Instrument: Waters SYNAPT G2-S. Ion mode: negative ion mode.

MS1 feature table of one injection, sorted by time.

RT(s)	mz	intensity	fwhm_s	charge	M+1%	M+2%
949	82.957	1.5e2	5	-	-	-
951	178.052	7.9e1	1	-	-	-
951	223.030	1.6e2	1	-	-	-
951	59.017	1.8e2	2	-	-	-
951	82.957	1.7e2	3	-	-	-
954	183.067	1.4e2	4	-	-	-
955	178.051	9.1e1	1	-	-	-
957	218.005	1.1e2	2	-	-	-
957	82.957	1.6e2	1	-	-	-
958	183.066	1.2e2	1	-	-	-
958	201.026	1.0e2	5	-	-	-
960	183.067	1.1e2	1	-	-	-
961	284.265	1.1e2	1	-	-	-
962	223.028	1.7e2	1	-	-	-
963	232.923	1.5e2	6	-	-	-
964	174.995	1.1e2	3	-	-	-
964	183.067	1.5e2	2	-	-	-
965	82.957	1.7e2	4	-	-	-
965	218.007	1.5e2	2	-	-	-
965	59.017	1.3e2	2	-	-	-
966	201.025	1.5e2	4	-	-	-
968	145.051	1.2e2	3	-	-	-
968	232.926	1.8e2	5	-	-	-
972	116.974	1.4e2	2	-	-	-
972	82.956	1.8e2	1	-	-	-
972	154.948	1.4e2	1	-	-	-
972	174.995	8.4e1	2	-	-	-
974	59.016	1.3e2	3	-	-	-
974	218.008	1.2e2	4	-	-	-
974	232.973	1.4e2	5	-	-	-
974	284.265	1.8e2	2	-	-	-
974	232.923	1.6e2	2	-	-	-
976	218.006	1.3e2	3	-	-	-
977	116.974	1.8e2	2	-	-	-
977	178.052	9.5e1	2	-	-	-
978	154.947	1.4e2	2	-	-	-
979	59.016	1.8e2	3	-	-	-
979	174.993	1.4e2	3	-	-	-
981	201.025	9.7e1	3	-	-	-
981	208.937	1.1e2	1	-	-	-
984	223.032	1.3e2	1	-	-	-
986	232.925	1.7e2	2	-	-	-
988	232.975	1.6e2	1	-	-	-
988	284.267	9.3e1	1	-	-	-
989	255.229	9.0e1	2	-	-	-
991	154.950	1.6e2	3	-	-	-
992	218.007	1.4e2	2	-	-	-
994	284.266	9.9e1	3	-	-	-
995	223.029	1.1e2	4	-	-	-
995	183.069	1.3e2	4	-	-	-
996	232.976	1.2e2	2	-	-	-
996	85.032	8.3e1	2	-	-	-
997	59.017	1.4e2	5	-	-	-
998	218.008	1.5e2	5	-	-	-
999	172.961	1.8e2	3	-	-	-
999	232.976	1.5e2	1	-	-	-
1000	183.069	1.2e2	2	-	-	-
1000	223.028	9.8e1	2	-	-	-
1001	82.957	1.5e2	2	-	-	-
1002	218.007	1.5e2	3	-	-	-
1003	59.017	1.3e2	2	-	-	-
1005	82.957	1.3e2	3	-	-	-
1005	201.027	9.6e1	2	-	-	-
1008	174.995	1.2e2	3	-	-	-
1008	145.052	1.1e2	2	-	-	-
1008	183.068	1.2e2	2	-	-	-
1010	232.926	1.5e2	2	-	-	-
1010	218.008	1.4e2	4	-	-	-
1011	183.068	1.8e2	1	-	-	-
1011	116.976	1.3e2	3	-	-	-
1012	201.027	1.4e2	2	-	-	-
1013	232.976	1.7e2	3	-	-	-
1014	183.068	1.8e2	2	-	-	-
1014	201.027	1.4e2	8	-	-	-
1015	59.017	1.4e2	4	-	-	-
1015	232.926	1.7e2	4	-	-	-
1016	284.267	1.4e2	2	-	-	-
1018	218.008	1.6e2	5	-	-	-
1019	208.936	1.2e2	4	-	-	-
1020	92.932	1.3e2	3	-	-	-
1021	218.008	1.8e2	1	-	-	-
1021	232.977	1.2e2	3	-	-	-
1022	232.924	1.6e2	5	-	-	-
1023	208.936	8.8e1	2	-	-	-
1024	59.017	1.8e2	3	-	-	-
1025	183.068	1.3e2	1	-	-	-
1026	284.266	1.4e2	2	-	-	-
1026	223.028	9.4e1	2	-	-	-
1027	173.016	1.0e2	2	-	-	-
1029	82.957	1.7e2	7	-	-	-
1029	183.069	1.5e2	1	-	-	-
1029	218.008	1.6e2	3	-	-	-
1030	232.976	1.6e2	2	-	-	-
1030	284.267	1.0e2	2	-	-	-
1031	218.008	1.5e2	2	-	-	-
1033	183.068	1.2e2	4	-	-	-
1035	116.975	1.8e2	5	-	-	-
1039	92.930	1.0e2	2	-	-	-
1040	118.974	8.7e1	2	-	-	-
1040	82.957	1.4e2	5	-	-	-
